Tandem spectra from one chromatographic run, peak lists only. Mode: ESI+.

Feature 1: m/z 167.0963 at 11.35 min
65.036/5 67.053/5
77.040/5 79.054/59
80.059/4 81.069/6
91.054/85 92.059/11
93.070/21 105.070/34
107.085/100 119.061/6
121.100/12

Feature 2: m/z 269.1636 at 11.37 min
79.054/9 83.049/5
85.066/8 91.054/6
93.070/10 105.071/8
107.085/100 108.089/6
121.101/16 149.096/11
167.107/7

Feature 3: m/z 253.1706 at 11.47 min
67.054/28 69.070/100
79.053/22 81.070/45
91.053/39 93.068/45
95.086/32 105.068/40
107.048/14 107.087/29
109.099/25 111.045/33
119.085/28 121.102/21
123.078/23 125.059/26
133.102/32 135.083/16
147.077/28 161.099/13
165.091/16 167.106/20

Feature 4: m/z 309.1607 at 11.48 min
83.049/100 84.054/6
91.053/5 93.070/4
105.073/6 107.084/8
119.087/8 121.063/6
133.064/4 137.096/4
147.081/19 149.096/13
175.077/6 193.087/6
211.097/5

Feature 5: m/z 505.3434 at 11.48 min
69.070/21 83.085/8
95.087/12 107.087/10
119.080/7 125.061/8
133.103/9 137.132/10
139.074/17 151.076/14
153.089/22 161.090/7
165.090/16 167.104/48
179.106/46 180.113/7
189.167/17 191.102/7
217.159/27 235.168/100
236.173/26 253.174/10

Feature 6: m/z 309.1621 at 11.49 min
83.049/100 84.053/8
105.069/7 107.084/7
119.085/10 147.079/18
149.095/11 175.074/6
193.088/9 211.100/5

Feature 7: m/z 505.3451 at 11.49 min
69.072/10 81.068/10
93.070/7 95.084/10
107.118/8 109.107/9
119.086/6 125.059/8
133.103/7 139.075/10
153.094/15 161.102/8
165.087/9 167.107/48
175.148/9 179.106/35
189.163/18 217.160/11
235.171/100 236.180/22
237.192/6 253.197/15

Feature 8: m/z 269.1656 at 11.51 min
69.069/33 79.053/22
81.069/100 83.048/28
83.086/19 85.031/36
85.065/62 93.068/36
95.085/76 105.068/27
107.086/79 109.104/17
113.023/36 119.087/18
121.100/22 123.080/29
131.085/21 137.133/37
145.100/17 149.098/28
151.075/23 177.088/18

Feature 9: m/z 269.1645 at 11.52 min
67.053/21 69.070/34
79.055/20 81.070/100
83.048/32 83.086/18
85.031/22 85.066/73
93.069/36 95.085/54
105.070/39 107.086/61
109.103/25 113.025/28
119.085/18 121.100/32
123.043/22 123.083/21
137.132/40 145.102/19
149.096/28 151.077/47

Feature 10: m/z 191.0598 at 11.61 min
65.040/15 67.068/5
77.039/23 79.055/30
80.056/6 83.018/6
91.053/100 93.067/11
103.054/10 104.061/10
105.069/25 107.048/6
107.088/12 115.053/29
117.071/20 118.076/9
119.086/13 121.064/9
131.051/8 133.066/5
145.065/12 146.070/7

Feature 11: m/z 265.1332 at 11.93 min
79.053/11 81.069/5
83.049/54 84.052/6
85.064/10 91.057/6
93.073/12 95.048/6
97.028/10 107.087/9
111.005/10 119.049/9
120.075/7 121.063/9
123.046/6 125.058/11
165.053/100 166.056/12
167.068/6 193.083/5

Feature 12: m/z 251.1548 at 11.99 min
57.070/14 67.051/8
79.054/28 81.069/24
83.049/83 85.064/100
86.068/8 91.052/12
93.069/37 95.084/17
105.070/10 107.085/55
109.064/6 109.102/8
111.045/95 121.101/29
123.083/6 131.087/9
135.082/8 149.094/38
150.094/6 167.102/17

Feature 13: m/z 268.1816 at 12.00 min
79.054/17 81.070/21
83.050/38 84.049/7
85.032/10 85.064/100
93.072/40 95.085/12
105.069/10 107.087/18
109.100/6 111.046/42
111.080/9 119.085/8
121.102/32 125.062/11
129.070/6 131.086/18
149.095/52 167.066/8
167.105/34 171.119/6

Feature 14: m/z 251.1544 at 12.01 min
57.071/9 67.054/7
69.070/8 79.054/32
81.070/25 83.049/47
85.065/100 86.067/7
91.056/11 93.070/45
95.085/14 105.069/11
107.049/9 107.086/44
111.044/85 121.063/6
121.101/30 123.078/8
131.086/12 149.095/36
150.096/6 167.109/15

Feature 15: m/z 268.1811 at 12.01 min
57.071/9 79.053/11
81.073/11 83.049/54
84.052/9 85.040/7
85.065/100 86.070/8
93.070/34 105.068/15
107.087/21 111.045/43
113.021/11 121.101/40
125.061/7 131.081/8
149.058/9 149.097/22
167.069/10 167.105/20
177.086/7 187.141/8

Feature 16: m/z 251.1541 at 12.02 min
57.072/13 67.054/17
79.055/37 81.070/24
83.049/66 85.065/100
91.055/15 93.070/70
95.085/18 97.063/12
105.070/22 107.086/56
111.044/80 111.080/10
121.064/10 121.102/41
123.084/10 125.057/8
131.086/28 135.080/10
149.097/53 167.108/11

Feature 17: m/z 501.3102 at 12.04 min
83.048/10 85.064/94
86.066/6 107.083/7
111.044/11 121.101/10
135.076/9 149.095/29
150.095/5 153.094/6
167.106/100 168.110/14
177.095/7 195.101/40
233.153/16 251.165/57
252.171/8

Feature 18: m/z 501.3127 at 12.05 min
83.049/15 85.065/100
107.088/5 111.045/4
121.101/23 133.099/7
135.079/5 149.096/42
150.097/7 151.071/7
153.092/9 167.107/72
168.109/10 177.089/12
195.101/68 196.104/7
205.162/6 233.154/15
234.148/4 251.165/62
252.171/14

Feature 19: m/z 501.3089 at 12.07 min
83.047/33 85.065/100
107.085/16 121.101/42
149.096/52 150.096/10
151.077/9 153.092/14
167.107/70 168.107/11
177.090/14 193.084/16
194.082/8 195.101/90
196.106/15 205.157/10
231.138/15 233.153/35
234.152/12 249.154/7
251.162/83 252.167/17

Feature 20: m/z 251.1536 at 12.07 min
67.054/20 69.070/8
79.055/36 81.070/38
83.049/100 84.053/9
85.064/34 91.054/26
93.070/63 95.086/19
97.064/10 105.070/34
107.050/9 107.085/59
111.044/39 119.085/11
121.064/19 121.101/34
131.086/23 135.080/14
149.097/52 151.076/19

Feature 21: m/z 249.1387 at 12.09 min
67.054/10 79.054/19
81.069/16 83.049/100
85.065/9 91.055/12
93.069/26 95.049/8
95.086/10 105.070/34
107.085/21 111.045/25
119.086/14 121.066/8
121.101/15 131.086/8
133.064/9 147.080/9
149.096/23 151.076/15
159.117/7 187.112/7

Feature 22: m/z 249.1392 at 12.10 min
67.054/7 79.054/11
81.070/10 83.049/100
85.063/6 91.054/13
93.070/16 95.050/6
95.086/6 105.070/27
107.085/17 109.065/5
111.044/16 119.085/14
121.064/7 121.100/9
131.084/7 133.064/10
147.078/8 149.095/14
151.076/15 187.111/6

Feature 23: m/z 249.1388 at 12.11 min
67.054/8 79.053/13
81.070/8 83.049/100
85.065/6 91.054/13
93.069/21 95.086/7
105.070/35 107.085/11
109.064/6 111.044/22
119.085/15 121.064/5
121.100/7 131.085/7
133.065/7 147.080/10
149.095/10 151.076/15
159.117/5 187.110/7

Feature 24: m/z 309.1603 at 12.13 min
79.053/8 81.070/7
83.049/100 84.053/8
93.070/8 99.082/5
105.070/29 106.071/5
119.086/16 133.065/8
133.100/5 143.084/5
145.102/9 147.080/9
151.076/71 152.078/6
159.117/6 165.090/8
185.135/6 187.109/10
193.089/6 213.123/6

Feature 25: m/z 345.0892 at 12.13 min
83.051/56 115.023/20
284.069/33 301.062/16
329.065/100 329.126/28
330.075/65

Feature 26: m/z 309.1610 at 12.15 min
69.032/6 79.055/8
83.049/100 84.051/6
93.070/16 95.085/8
105.071/31 107.085/8
119.084/18 121.063/7
133.067/12 133.099/7
137.094/7 147.079/7
149.094/7 151.075/67
152.079/8 175.077/7
185.129/6 187.119/7
193.083/9 249.154/6

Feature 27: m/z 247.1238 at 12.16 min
67.056/8 79.054/7
81.070/5 83.049/100
91.055/12 93.071/7
95.052/5 105.069/26
107.086/6 109.099/5
111.043/14 119.084/13
121.070/5 133.063/6
133.100/5 143.086/5
147.081/8 149.095/7
151.075/10 159.113/7
187.113/9 213.123/5

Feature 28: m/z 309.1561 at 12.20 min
79.053/6 83.048/100
84.051/8 85.063/23
91.054/8 93.070/10
105.071/15 107.085/5
113.021/5 119.088/11
121.099/12 130.095/7
131.086/12 135.075/6
147.078/27 149.093/11
151.074/21 165.087/17
175.075/9 187.118/7
193.085/11 249.152/8

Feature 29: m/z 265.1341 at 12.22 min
67.053/17 71.048/11
79.054/9 81.068/15
83.049/65 85.066/12
91.056/13 93.073/15
95.050/100 96.052/8
99.044/68 109.065/22
111.044/8 119.044/9
119.086/14 121.065/8
121.104/8 123.043/54
137.058/28 155.073/14
165.055/10 183.063/11

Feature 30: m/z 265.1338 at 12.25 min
67.054/28 71.049/13
79.053/8 81.070/13
83.049/27 85.065/19
91.055/6 93.071/8
95.049/100 96.052/9
99.044/79 100.047/5
107.084/9 109.064/30
111.008/6 123.045/58
124.047/5 137.059/27
155.071/16 159.115/5
165.054/22 183.064/8

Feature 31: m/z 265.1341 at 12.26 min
67.054/22 71.048/18
81.070/14 83.050/13
85.064/15 91.054/6
93.068/12 95.049/100
96.053/6 99.044/68
107.083/4 109.064/26
119.088/4 121.101/10
123.044/55 124.046/6
137.059/22 155.070/14
159.115/4 163.076/5
165.056/14 183.066/7

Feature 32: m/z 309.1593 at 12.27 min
83.049/86 85.064/28
93.069/19 105.073/28
111.047/8 119.085/26
121.061/8 121.103/8
123.080/9 147.080/56
149.091/12 149.131/7
150.099/7 151.077/9
151.108/100 161.093/7
165.092/13 175.076/16
189.130/11 193.083/20
211.097/10 249.151/22

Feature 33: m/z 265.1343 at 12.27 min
67.055/24 71.048/22
81.070/9 83.050/18
85.065/14 91.053/7
93.071/9 95.049/100
96.052/6 99.044/69
107.086/5 109.065/26
111.006/6 119.085/5
121.066/4 123.044/43
124.050/4 135.079/5
137.060/29 155.072/13
165.056/17 183.068/8

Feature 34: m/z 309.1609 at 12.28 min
83.049/100 85.064/19
93.070/11 95.048/10
105.072/10 107.085/19
111.044/12 119.084/28
121.102/9 129.056/12
131.087/10 133.063/11
143.084/11 147.082/52
149.097/18 151.071/8
151.112/39 165.096/11
175.082/10 193.090/19
203.143/13 249.147/19

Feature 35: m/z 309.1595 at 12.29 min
81.070/7 83.049/100
85.063/26 91.053/8
93.068/11 105.071/13
107.086/9 119.085/27
121.064/8 129.062/8
131.086/9 133.099/7
147.080/68 149.096/32
151.111/25 165.090/20
171.113/10 175.077/12
189.129/7 193.086/18
203.145/7 249.147/21

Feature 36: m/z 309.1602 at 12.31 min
81.069/7 83.049/100
85.066/8 91.054/8
93.069/11 105.068/11
107.086/9 109.065/6
119.086/22 121.102/7
129.057/7 131.085/9
133.062/6 135.078/6
147.080/44 149.095/26
151.110/11 165.090/13
175.074/11 193.083/14
231.140/7 249.149/11

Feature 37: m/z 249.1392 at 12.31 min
67.059/5 79.054/5
81.068/7 83.049/100
85.062/5 91.054/7
93.070/10 95.088/6
105.067/13 107.086/12
111.040/6 117.070/5
119.085/20 121.067/8
121.106/11 131.083/11
133.109/6 143.087/6
147.078/13 149.097/5
161.094/10 203.146/6

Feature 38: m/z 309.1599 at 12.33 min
81.069/6 83.049/100
84.053/7 85.066/11
91.055/8 93.071/12
105.070/16 107.084/14
119.086/25 121.100/6
133.065/9 143.085/6
147.081/60 149.096/22
151.112/8 165.088/8
175.078/11 189.125/6
193.088/22 203.138/7
211.095/9 249.149/14

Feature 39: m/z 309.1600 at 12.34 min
81.070/9 83.049/100
85.064/14 91.055/7
105.071/12 107.086/9
119.087/19 121.101/6
129.065/7 133.065/6
143.084/7 147.081/49
148.084/13 149.096/14
165.090/12 175.072/13
189.130/6 193.089/12
203.145/7 211.100/7
231.138/10 249.151/17

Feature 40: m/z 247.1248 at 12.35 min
81.071/6 83.049/100
84.051/11 91.052/7
93.072/12 105.071/18
107.086/6 109.102/6
117.065/6 119.085/19
129.068/5 136.084/6
145.070/13 147.082/9
149.094/8 151.118/6
155.074/7 159.114/8
161.122/6 165.100/6
168.097/7 173.103/7

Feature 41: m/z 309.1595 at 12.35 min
71.049/7 83.049/100
84.051/9 85.067/11
91.055/8 105.069/13
107.086/9 109.099/7
119.084/32 131.084/7
133.065/6 143.086/7
147.083/39 149.095/19
159.115/7 161.097/6
165.093/11 175.074/9
193.086/20 203.141/9
211.098/7 249.154/10

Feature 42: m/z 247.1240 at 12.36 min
79.054/6 81.070/5
83.050/100 91.053/19
93.070/11 105.071/13
107.091/7 117.070/6
119.087/20 121.096/8
129.072/6 131.084/13
143.086/11 144.116/7
145.105/6 147.082/7
149.058/9 149.097/8
155.083/7 168.090/7
183.119/10 187.111/6

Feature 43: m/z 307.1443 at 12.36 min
83.049/100 84.052/4
85.064/5 91.055/5
93.069/7 105.070/8
107.084/5 117.068/5
119.086/16 121.066/4
131.083/10 143.085/4
145.065/6 147.080/23
149.096/12 165.091/5
183.118/4 191.069/4
193.088/4 249.148/4

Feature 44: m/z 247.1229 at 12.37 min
79.054/6 83.049/100
91.057/10 93.071/12
105.068/12 117.069/11
119.085/18 121.065/8
128.062/6 131.085/12
143.086/8 145.064/12
147.079/9 149.093/6
155.088/5 158.106/5
159.081/5 159.117/7
168.093/7 169.106/6
183.120/7 201.128/5

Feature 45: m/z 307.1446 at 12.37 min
83.049/100 93.070/5
105.068/6 107.087/5
119.086/10 121.063/4
131.085/5 145.066/4
147.080/10 149.061/6
149.095/5 159.115/4
183.115/10 201.127/5

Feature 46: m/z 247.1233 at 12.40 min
79.053/6 83.049/100
84.053/6 91.054/10
93.071/8 105.070/12
117.070/12 119.084/15
121.065/6 131.086/12
141.070/6 143.086/7
145.065/11 145.098/5
147.082/7 149.094/5
155.084/6 159.080/5
159.116/7 168.092/5
183.118/9 187.111/7

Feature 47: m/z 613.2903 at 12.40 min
83.049/89 84.052/5
119.084/9 135.117/6
147.081/19 149.059/4
183.117/9 187.111/16
191.071/27 201.128/24
209.081/11 229.123/42
230.126/7 247.133/100
248.137/16 307.154/7

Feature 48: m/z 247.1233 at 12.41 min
79.055/5 83.049/100
91.055/10 93.071/8
105.070/13 117.070/10
119.086/17 121.064/7
129.071/5 131.085/11
141.069/5 143.085/6
145.065/10 147.081/9
149.096/5 155.086/6
159.081/7 159.114/5
168.094/7 183.118/9
187.111/5 201.126/5

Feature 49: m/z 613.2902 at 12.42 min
83.049/89 84.052/4
119.086/8 135.116/5
147.080/17 149.060/4
183.117/8 187.111/16
191.070/25 201.128/26
209.081/13 229.122/48
230.126/7 247.133/100
248.137/15 307.153/7

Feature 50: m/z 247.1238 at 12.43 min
79.053/6 83.049/100
84.051/5 91.054/11
93.070/9 105.070/13
107.086/4 117.069/11
119.085/14 121.065/7
131.085/13 141.070/5
143.085/6 145.065/12
147.080/9 155.085/7
159.082/7 159.115/6
168.094/6 169.102/4
183.117/10 187.111/5

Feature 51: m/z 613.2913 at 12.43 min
83.049/94 119.086/8
135.116/5 147.081/17
165.091/5 183.116/9
187.112/16 191.071/24
201.128/26 209.081/12
229.123/45 230.127/7
247.133/100 248.137/15
307.154/8

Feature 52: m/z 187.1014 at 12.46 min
91.054/11 115.052/11
116.057/10 117.070/5
119.088/5 128.063/21
129.070/18 131.082/10
141.073/10 142.074/5
143.083/24 144.094/14
145.060/10 154.082/7
157.067/17 157.099/8
158.071/6 159.117/11
169.102/15 171.079/13
172.088/100 173.092/11

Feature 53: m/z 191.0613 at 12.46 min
65.038/6 77.039/10
78.043/8 79.055/28
81.036/5 91.053/100
91.115/6 92.057/9
93.072/20 103.053/7
105.068/25 107.049/9
107.085/21 109.107/6
115.050/22 116.061/7
117.073/28 121.067/14
128.064/5 135.080/13
145.066/15 173.057/6

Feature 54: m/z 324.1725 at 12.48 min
83.049/100 84.052/6
119.085/11 131.086/4
145.066/6 147.079/10
149.062/5 173.132/5
183.118/9 187.111/5
191.071/5 201.130/6
229.122/6 247.134/7

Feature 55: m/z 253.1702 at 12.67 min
67.054/5 83.048/100
84.053/5 95.086/16
105.071/5 107.087/8
109.103/13 131.106/4
133.102/9 137.106/7
151.111/16 161.097/6
179.172/5

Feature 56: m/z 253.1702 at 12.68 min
67.053/7 83.049/100
84.054/7 93.069/5
95.049/6 95.085/19
107.085/12 109.102/22
110.106/6 119.087/5
123.120/5 133.098/12
149.100/4 151.109/17
161.097/4 179.099/6

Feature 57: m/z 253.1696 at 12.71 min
67.053/6 81.070/8
83.049/100 84.052/7
95.084/21 105.068/6
107.092/8 109.100/20
123.119/7 133.102/14
137.097/4 147.114/5
151.114/19 161.095/6
179.108/6

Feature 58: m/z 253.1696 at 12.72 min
67.055/6 81.071/7
83.049/100 84.053/5
93.068/6 95.051/4
95.087/26 107.087/13
109.100/31 123.119/4
133.102/16 137.095/7
151.112/20 161.100/9

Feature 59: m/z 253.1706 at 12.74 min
67.054/9 71.050/5
81.068/8 83.049/100
93.070/7 95.085/29
105.070/5 107.083/17
109.102/16 123.114/7
133.101/24 137.093/5
151.113/17 161.096/5

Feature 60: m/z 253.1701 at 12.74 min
67.054/5 71.048/5
81.070/9 83.049/100
95.084/19 105.072/9
107.086/6 109.102/24
110.102/5 123.112/5
133.100/16 151.112/16
161.095/4 179.108/5

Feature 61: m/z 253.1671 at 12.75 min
67.053/7 79.054/5
81.075/4 83.049/100
84.051/7 91.020/4
93.071/10 95.087/25
105.070/8 107.090/5
109.101/35 119.082/5
121.100/4 123.117/14
123.141/5 133.102/20
135.110/5 137.097/10
151.110/20 152.112/6
161.091/12 179.105/7

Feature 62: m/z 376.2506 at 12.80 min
85.064/47 125.068/30
209.133/44 275.179/40
292.201/69 293.192/100
293.347/29 302.184/94
358.233/31

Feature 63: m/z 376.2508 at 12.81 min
177.911/12 209.133/32
210.136/12 275.174/23
292.205/46 293.190/100
294.194/18 302.186/94
303.183/24 358.255/24

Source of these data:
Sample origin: Eremophila pterocarpa
Acquired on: micrOTOF-Q II
Preparation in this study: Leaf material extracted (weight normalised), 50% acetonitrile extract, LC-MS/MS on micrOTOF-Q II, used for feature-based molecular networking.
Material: leaf extract
Phylogenetic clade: h10
Setting: eremean
Title: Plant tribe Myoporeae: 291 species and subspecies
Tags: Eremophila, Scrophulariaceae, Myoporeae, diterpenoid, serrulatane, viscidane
